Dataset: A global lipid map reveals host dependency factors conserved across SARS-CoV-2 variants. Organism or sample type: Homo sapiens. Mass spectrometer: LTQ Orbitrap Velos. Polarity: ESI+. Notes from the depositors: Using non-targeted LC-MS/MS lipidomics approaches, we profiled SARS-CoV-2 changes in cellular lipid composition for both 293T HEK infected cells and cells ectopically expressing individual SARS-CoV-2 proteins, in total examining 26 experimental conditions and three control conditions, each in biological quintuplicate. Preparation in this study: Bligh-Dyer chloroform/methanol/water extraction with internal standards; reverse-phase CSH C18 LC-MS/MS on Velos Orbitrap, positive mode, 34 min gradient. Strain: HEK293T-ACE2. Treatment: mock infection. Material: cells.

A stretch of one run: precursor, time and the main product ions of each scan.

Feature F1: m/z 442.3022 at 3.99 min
Product m/z Relative
=======================
103.0605    7
173.0952    12
217.0600    7
235.0956    10
341.1323    28
425.2196    100

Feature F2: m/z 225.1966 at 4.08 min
Product m/z Relative
=======================
100.0907    100
137.1280    4
149.1899    4
151.0687    5
179.0686    16
197.1160    5
207.1398    16
208.2482    4

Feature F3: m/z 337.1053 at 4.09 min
Product m/z Relative
=======================
103.0202    11
162.0682    7
173.0757    15
177.0159    6
203.0031    6
204.0219    21
223.1569    6
227.1368    7
235.1323    17
238.1864    10
244.1024    6
246.2685    9
253.1366    36
255.0708    9
273.1548    25
276.2386    18
277.1024    10
277.9193    12
279.0795    19
282.9081    12
290.9947    14
292.2064    7
294.2868    7
300.2368    11
301.1915    24
319.2383    100
320.2779    28
321.2721    8

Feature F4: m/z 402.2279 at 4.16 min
Product m/z Relative
=======================
121.0933    9
171.1367    13
192.0801    10
202.0594    13
208.1043    10
211.1890    17
231.1395    12
250.1673    10
254.2045    10
259.3222    7
267.2712    12
273.1752    9
288.2187    8
301.2536    11
315.1945    12
317.2177    18
326.2563    8
329.2706    20
342.1656    17
343.1068    62
344.2010    72
345.1776    15
356.3388    20
366.3409    44
384.3517    100
385.3224    53
391.9215    9
393.3756    7

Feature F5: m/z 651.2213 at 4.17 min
Product m/z Relative
=======================
155.1351    16
215.2600    20
227.1861    47
267.2401    26
274.9755    20
331.0764    29
337.1001    48
358.1215    13
389.6775    27
462.9808    18
488.4879    14
514.7357    18
529.1548    27
547.8581    19
561.0345    12
563.0840    18
571.3134    15
580.4691    58
581.2659    14
587.1176    31
591.2767    41
593.0803    100
612.9189    14
629.0988    87
632.2930    19
633.2306    16
634.4826    50
642.4252    19

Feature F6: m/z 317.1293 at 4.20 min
Product m/z Relative
=======================
271.2063    100
297.7190    51

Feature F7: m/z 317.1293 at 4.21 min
Product m/z Relative
=======================
102.1371    8
115.9270    7
123.1245    11
131.1180    6
150.0706    24
151.0861    7
155.0170    8
163.1687    7
165.1219    8
171.1453    7
182.0087    8
205.2270    8
223.2482    8
239.1275    27
244.1010    13
253.2077    21
256.2496    35
257.1886    35
259.1201    17
261.1003    20
263.1843    13
271.2397    100
274.0367    9
278.9393    10
281.0506    9
285.1259    33
289.2325    18
299.1674    96

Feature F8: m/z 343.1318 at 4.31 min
Product m/z Relative
=======================
101.0500    5
115.1005    13
129.0085    15
147.1768    19
174.1210    9
175.0765    10
193.1100    10
203.0846    5
211.1604    55
227.1073    7
229.0632    100
242.9467    9
246.8817    5
255.0529    5
269.2832    7
273.2330    5
282.2099    11
283.1786    9
284.8432    21
286.1035    5
297.0161    9
299.0554    11
301.0874    19
302.0231    5
307.1852    8
313.3175    6
325.1963    73
326.1985    6

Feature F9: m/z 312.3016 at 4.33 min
Product m/z Relative
=======================
93.0315     51
99.9824     59
103.8834    55
117.0774    59
171.0081    65
221.0267    75
284.2950    67
290.9700    61
312.2989    100

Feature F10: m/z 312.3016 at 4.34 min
Product m/z Relative
=======================
84.0886     7
104.9766    3
145.0783    3
147.0722    3
164.1358    18
198.1907    8
208.0186    6
218.7916    4
225.1405    5
230.0818    3
236.1890    5
249.2117    7
250.1946    3
256.2363    7
265.1674    3
266.2193    10
267.2920    12
276.2904    19
277.2989    24
278.1557    6
279.2343    3
280.2592    5
284.0754    3
284.7383    7
294.2899    100
295.2050    99

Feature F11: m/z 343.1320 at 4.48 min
Product m/z Relative
=======================
132.0819    99
142.1803    13
143.1047    6
174.2047    16
181.2224    10
187.1898    6
194.0707    63
199.2103    7
211.1791    7
215.1037    8
220.0248    10
223.1308    20
227.2878    7
229.2534    6
231.1961    26
243.1908    33
244.1805    10
269.1271    15
279.2807    6
281.1618    17
284.2182    9
285.0818    20
298.2462    39
301.2649    26
306.8981    10
308.1185    8
309.1220    13
325.3348    100

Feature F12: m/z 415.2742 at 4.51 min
Product m/z Relative
=======================
116.9922    100
119.0502    5
355.7357    9
357.0717    59
373.2703    3
397.2916    11
398.1825    8

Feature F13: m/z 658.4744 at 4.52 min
Product m/z Relative
=======================
159.0164    4
175.1105    3
217.0993    15
275.0266    9
291.1643    6
333.2830    4
640.5851    20
641.4374    100
649.5120    5

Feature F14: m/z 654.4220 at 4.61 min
Product m/z Relative
=======================
267.1026    3
339.1988    23
605.2906    6
636.6715    20
637.3355    100
645.2854    4

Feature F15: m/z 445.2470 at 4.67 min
Product m/z Relative
=======================
199.2358    13
203.0278    21
221.1094    50
227.2216    18
230.2536    11
271.2178    12
315.1900    24
333.1885    100
334.9245    10
339.1706    31
343.2501    11
344.2007    14
350.9360    11
360.1810    13
380.3235    14
385.0640    56
387.0049    28
389.3594    17
399.3407    31
403.3213    23
404.2006    51
409.2385    58
410.7233    22
426.4426    29
427.2372    48
428.1783    17
434.0624    32
437.1357    20

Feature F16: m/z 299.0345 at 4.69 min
Product m/z Relative
=======================
72.0954     7
100.0649    100
225.8473    17
263.1198    4
280.1881    5
281.1881    13

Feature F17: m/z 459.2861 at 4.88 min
Product m/z Relative
=======================
211.1130    8
212.1172    8
213.1070    5
229.1369    14
230.1310    17
231.1162    12
312.2579    3
313.2268    3
329.3174    8
330.2682    15
331.2355    19
339.2015    4
340.2170    9
341.1750    10
357.2368    4
358.1951    11
359.2009    16
422.2584    4
423.2903    11
439.2442    5
440.3139    40
441.3037    100

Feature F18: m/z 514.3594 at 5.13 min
Product m/z Relative
=======================
133.0294    4
191.0700    4
201.0829    12
235.0663    19
245.0945    16
265.1081    3
279.0909    5
385.1814    37
495.5795    7
497.2245    100

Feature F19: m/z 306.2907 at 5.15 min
Product m/z Relative
=======================
109.9488    28
125.1432    100
172.7971    31
175.1431    41
177.1580    19
180.2129    15
201.1520    11
203.1620    27
204.0537    40
207.1278    80
208.0656    39
228.1929    37
231.1091    15
232.2480    34
233.2101    31
236.0388    14
245.1680    12
247.2059    58
250.1965    91
251.1766    28
252.2645    15
262.0999    17
265.1736    24
270.3286    43
274.3208    30
278.1884    16
289.3532    90
298.2698    35

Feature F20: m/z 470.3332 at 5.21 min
Product m/z Relative
=======================
103.0168    9
201.0947    13
235.0560    11
245.1055    10
279.0571    4
341.1012    35
453.2260    100

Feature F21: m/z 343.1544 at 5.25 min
Product m/z Relative
=======================
109.0182    7
163.1044    100
167.2025    7
174.9424    6
188.9987    20
191.0603    5
197.9930    5
240.2995    8
243.1354    10
247.1273    6
251.2858    6
255.1436    13
261.0764    5
268.1199    6
269.1698    24
277.2248    6
283.3134    5
285.1318    8
288.8996    5
297.1624    14
298.0880    16
301.1900    12
302.1962    5
308.1015    10
311.2583    22
315.1972    13
325.1572    71
325.9094    5

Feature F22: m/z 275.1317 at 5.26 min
Product m/z Relative
=======================
107.1224    6
111.1457    12
137.1762    8
145.1228    4
155.1418    19
173.0305    100
199.2055    10
201.0592    28
215.0490    83
242.9429    36
243.9249    4
247.0597    5
257.2091    13
258.0743    5

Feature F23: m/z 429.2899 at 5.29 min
Product m/z Relative
=======================
117.0475    100
261.2623    6
368.9193    6
370.0063    9
371.1652    52
388.1680    9
411.1648    35
412.2643    19

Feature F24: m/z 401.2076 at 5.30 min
Product m/z Relative
=======================
174.9114    4
197.1109    5
203.0485    6
227.2503    5
229.1678    4
232.0128    3
235.2407    4
249.1947    4
265.1892    5
271.2820    4
295.2199    4
300.3192    4
301.1720    15
305.0640    6
309.2225    8
339.3566    6
341.3776    11
345.3094    5
351.2574    3
355.2938    7
357.7691    5
366.1883    5
383.3036    100
384.0910    4
392.8599    9

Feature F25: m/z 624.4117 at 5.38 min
Product m/z Relative
=======================
309.1250    25
339.1691    7
606.6874    20
607.3380    100

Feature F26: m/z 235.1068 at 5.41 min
Product m/z Relative
=======================
151.0327    1
152.0368    3
153.0286    10
235.1058    100

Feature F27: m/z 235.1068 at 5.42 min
Product m/z Relative
=======================
118.1328    33
134.9554    12
153.0628    7
173.0723    8
176.8327    6
193.8651    100
217.1132    43

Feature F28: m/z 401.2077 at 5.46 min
Product m/z Relative
=======================
157.0290    3
209.1887    5
215.1766    4
227.1988    4
243.1118    6
245.2824    3
247.1787    9
265.1066    6
285.1717    4
286.8323    3
295.2870    3
300.2330    5
301.0570    8
306.9137    4
317.3345    4
325.3378    8
341.1192    9
342.2903    4
355.2198    11
356.0840    4
365.2688    36
369.2737    6
383.2231    100
384.3278    9

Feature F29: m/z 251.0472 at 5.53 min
Product m/z Relative
=======================
59.0158     4
95.1059     7
109.1487    8
113.0758    14
117.1540    9
125.0505    6
127.1506    5
133.1254    7
135.1036    11
136.8455    16
139.1629    10
156.9832    7
162.9826    19
167.2084    5
175.0420    13
177.1985    6
180.0699    11
181.1491    65
193.0954    25
195.1615    30
205.1067    22
209.2463    27
210.0445    9
215.2299    42
216.1317    6
223.1806    10
232.1869    29
233.2593    100

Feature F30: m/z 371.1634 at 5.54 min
Product m/z Relative
=======================
111.0489    10
129.0713    58
147.0502    32
159.0151    12
177.1574    5
197.2326    6
221.2589    4
231.1566    6
239.8737    5
241.1292    36
259.1840    100
265.2386    7
283.2384    13
287.1552    8
289.1049    5
309.2854    8
310.3807    8
313.0808    9
315.1299    35
326.1164    4
329.1122    6
333.3335    4
335.2570    7
339.3346    5
352.3594    8
353.2253    32
354.4160    6
355.1248    4

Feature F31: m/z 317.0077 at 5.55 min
Product m/z Relative
=======================
116.0531    30
118.0490    10
148.0252    100
149.0287    7
150.0209    81
252.0257    3

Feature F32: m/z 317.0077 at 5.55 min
Product m/z Relative
=======================
88.0677     6
116.0488    80
117.0380    4
118.0639    27
147.9794    100
148.9606    12
149.9794    95
271.2270    4
289.2493    8
299.2124    10

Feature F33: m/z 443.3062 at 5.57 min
Product m/z Relative
=======================
117.1150    100
216.1449    3
302.9696    7
325.1996    4
342.3447    4
357.9078    4
383.2985    6
384.4598    21
385.2589    39
395.6611    4
397.2276    6
399.0612    4
402.2008    14
407.3000    13
424.4151    7
425.2131    20
426.3628    11

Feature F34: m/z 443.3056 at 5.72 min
Product m/z Relative
=======================
117.1367    100
383.1367    4
383.9552    8
385.1087    53
401.9418    5
407.2958    4
425.3577    10
426.1858    12

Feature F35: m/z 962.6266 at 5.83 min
Product m/z Relative
=======================
227.1627    45
719.3842    6
945.0229    26
945.6443    100

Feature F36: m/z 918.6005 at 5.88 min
Product m/z Relative
=======================
227.1449    42
675.3297    5
900.8792    28
901.5659    100

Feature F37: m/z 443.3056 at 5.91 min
Product m/z Relative
=======================
117.0331    100
382.4168    4
383.4720    5
385.2722    36
402.1606    4
425.2889    9
426.1582    3

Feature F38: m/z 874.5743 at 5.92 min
Product m/z Relative
=======================
227.1119    41
631.3332    4
856.7008    15
857.5261    100

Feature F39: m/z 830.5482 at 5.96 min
Product m/z Relative
=======================
227.1420    42
812.8456    16
813.5241    100

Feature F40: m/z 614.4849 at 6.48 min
Product m/z Relative
=======================
173.0896    12
227.1551    13
231.0837    7
289.0734    3
596.4657    11
597.3992    100

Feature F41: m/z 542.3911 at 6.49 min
Product m/z Relative
=======================
147.0428    4
177.0436    5
190.9998    5
227.1644    3
229.1149    18
234.9945    21
273.1072    19
279.0158    11
367.1541    4
385.1172    40
524.5369    13
525.3032    100

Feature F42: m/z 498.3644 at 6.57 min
Product m/z Relative
=======================
102.9793    5
229.1033    20
235.0067    14
273.1188    13
279.0408    4
341.1148    44
481.2120    100

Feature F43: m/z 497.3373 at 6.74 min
Product m/z Relative
=======================
184.0327    5
213.0336    4
313.2424    4
377.2432    4
383.0374    4
385.1842    3
393.1410    6
409.1869    4
426.2393    100
436.5163    3
437.2747    7
438.2562    14
439.4874    11
441.2290    20
453.3981    5
469.3039    9
479.2596    31
480.3293    68

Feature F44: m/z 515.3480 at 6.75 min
Product m/z Relative
=======================
247.0726    5
272.3329    12
346.2910    19
349.0691    5
374.2081    8
377.1474    11
389.0678    8
402.1163    8
409.1502    6
412.4030    8
415.1222    22
421.1602    24
426.2468    100
434.1604    6
444.2254    43
452.2747    9
455.0081    5
455.7367    5
457.0635    61
459.4496    13
479.5807    5
480.4550    7
496.5653    48
497.3212    55
498.3591    35
503.1026    10
505.5750    10
506.3459    61

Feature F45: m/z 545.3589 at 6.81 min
Product m/z Relative
=======================
104.1072    36
105.1102    10
112.9840    7
124.9371    10
135.1754    6
137.1405    5
167.9803    82
171.9739    5
184.0735    100
184.1574    6
185.0770    17
185.9904    35
200.2056    9
206.2515    6
243.0073    5
297.2199    9
344.2991    6
402.2533    10
435.2339    6
485.2050    61
503.2121    32

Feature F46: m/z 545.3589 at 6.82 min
Product m/z Relative
=======================
167.9614    5
184.0163    16
185.0244    4
346.4004    5
389.1997    3
402.2600    4
463.3105    4
468.3477    5
472.2946    4
485.2211    100
486.2421    4
487.3199    4
503.1913    3
527.3505    52
528.3302    16
529.3098    4

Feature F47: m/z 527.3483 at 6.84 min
Product m/z Relative
=======================
227.1744    3
228.2080    5
255.2617    72
256.2739    30
257.2723    5
289.1724    7
327.1620    21
328.1994    20
343.3192    4
359.3919    6
361.1126    5
376.1291    8
386.2273    45
388.2473    3
403.3511    3
421.0520    9
466.0664    8
469.2013    4
483.3901    11
484.2316    15
491.3742    3
496.1931    4
499.4274    4
508.5192    5
509.3362    51
510.3382    66
518.2761    100
518.9542    21

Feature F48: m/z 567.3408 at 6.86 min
Product m/z Relative
=======================
120.9663    6
195.0034    4
204.0037    3
222.0143    31
346.3340    18
448.2818    11
466.2927    100
535.3049    4
567.3388    16

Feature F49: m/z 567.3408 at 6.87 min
Product m/z Relative
=======================
221.9723    11
448.2888    6
466.4867    100
535.3229    11
549.2983    17

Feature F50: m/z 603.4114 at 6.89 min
Product m/z Relative
=======================
349.9928    3
393.3156    6
417.2569    5
459.4700    5
483.7085    3
484.3336    40
502.2393    5
503.1027    3
503.7802    5
527.2847    15
528.4810    6
532.1722    9
545.3837    12
546.2480    4
554.4174    5
561.5825    4
567.4902    4
571.1454    42
583.2439    4
584.7964    28
585.4823    100
586.5452    15
591.8746    13
594.4364    9

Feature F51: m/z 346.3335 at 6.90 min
Product m/z Relative
=======================
81.0953     8
95.1270     13
99.0856     5
109.1180    5
111.1230    7
113.1519    5
121.0217    11
127.0988    5
129.1048    4
135.0552    20
158.1794    6
163.1170    9
168.1103    4
172.2147    4
177.1560    4
213.1282    5
216.9695    22
219.1166    81
223.0958    5
253.2325    5
254.1837    100
254.8777    4
270.2462    4
272.2233    46
287.3011    4
290.3185    4
310.2773    4
328.2310    31
